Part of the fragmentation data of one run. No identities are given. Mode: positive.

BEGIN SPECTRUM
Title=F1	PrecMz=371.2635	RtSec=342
# Ion m/z | intensity
101.0642 | 1
104.1127 | 2
118.9245 | 5
129.0503 | 2
129.0552 | 5
136.9375 | 3
162.9479 | 26
180.9510 | 2
222.0230 | 14
264.2643 | 6
294.2178 | 7
354.3692 | 8
362.2611 | 26
371.2615 | 100
END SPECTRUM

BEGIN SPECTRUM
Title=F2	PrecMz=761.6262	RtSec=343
# Ion m/z | intensity
184.0730 | 24
576.5066 | 3
703.5743 | 100
761.6219 | 15
END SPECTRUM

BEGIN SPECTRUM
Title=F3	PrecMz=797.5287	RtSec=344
# Ion m/z | intensity
184.0738 | 17
185.0750 | 4
339.2871 | 7
341.2887 | 1
361.2796 | 2
459.2439 | 38
780.5320 | 2
797.5322 | 100
END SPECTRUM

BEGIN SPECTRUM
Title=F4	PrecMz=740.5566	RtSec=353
# Ion m/z | intensity
184.0738 | 19
313.2746 | 2
314.2782 | 2
551.5037 | 9
597.4864 | 4
598.4888 | 6
599.4949 | 39
740.5503 | 100
END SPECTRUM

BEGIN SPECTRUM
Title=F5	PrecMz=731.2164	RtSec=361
# Ion m/z | intensity
184.0717 | 100
185.0760 | 29
186.0764 | 11
577.4996 | 20
577.5325 | 16
590.5211 | 7
590.5460 | 16
669.5111 | 15
705.5912 | 25
706.6034 | 40
713.5373 | 8
713.5681 | 11
728.5742 | 33
729.5686 | 5
END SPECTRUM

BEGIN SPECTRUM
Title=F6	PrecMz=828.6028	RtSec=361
# Ion m/z | intensity
146.9815 | 3
184.0715 | 8
623.5021 | 11
643.5857 | 13
645.4851 | 98
769.4780 | 100
770.5739 | 4
END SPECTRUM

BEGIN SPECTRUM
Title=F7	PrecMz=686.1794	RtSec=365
# Ion m/z | intensity
207.0328 | 9
223.0625 | 13
266.2760 | 4
267.0019 | 13
281.0535 | 32
297.0814 | 14
341.0279 | 4
355.0720 | 75
371.1028 | 48
373.0797 | 5
391.2750 | 5
429.0856 | 21
669.1492 | 7
686.1877 | 100
END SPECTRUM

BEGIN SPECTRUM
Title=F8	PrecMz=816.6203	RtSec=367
# Ion m/z | intensity
184.0732 | 15
627.5348 | 7
758.5701 | 100
816.6172 | 27
END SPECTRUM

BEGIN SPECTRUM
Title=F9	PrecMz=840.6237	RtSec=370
# Ion m/z | intensity
184.0724 | 11
653.5477 | 8
654.5512 | 12
655.5560 | 65
782.5693 | 100
END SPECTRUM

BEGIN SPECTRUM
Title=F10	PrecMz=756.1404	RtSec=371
# Ion m/z | intensity
184.0728 | 100
185.0759 | 22
186.0777 | 6
615.5492 | 34
END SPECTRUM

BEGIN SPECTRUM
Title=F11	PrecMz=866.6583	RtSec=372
# Ion m/z | intensity
184.0727 | 20
808.5836 | 100
END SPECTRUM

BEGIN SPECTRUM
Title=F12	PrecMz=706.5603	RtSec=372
# Ion m/z | intensity
184.0724 | 27
565.5415 | 100
577.5151 | 3
END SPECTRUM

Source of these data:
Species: Mus musculus
Material: macrophages
Method: QTOF positive mode
Treatment: palmitate + oleate
Genotype: RAGE knockout
Project: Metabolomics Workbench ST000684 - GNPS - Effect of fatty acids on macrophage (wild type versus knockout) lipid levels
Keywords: Metabolomics Workbench, ST000684, MS analysis
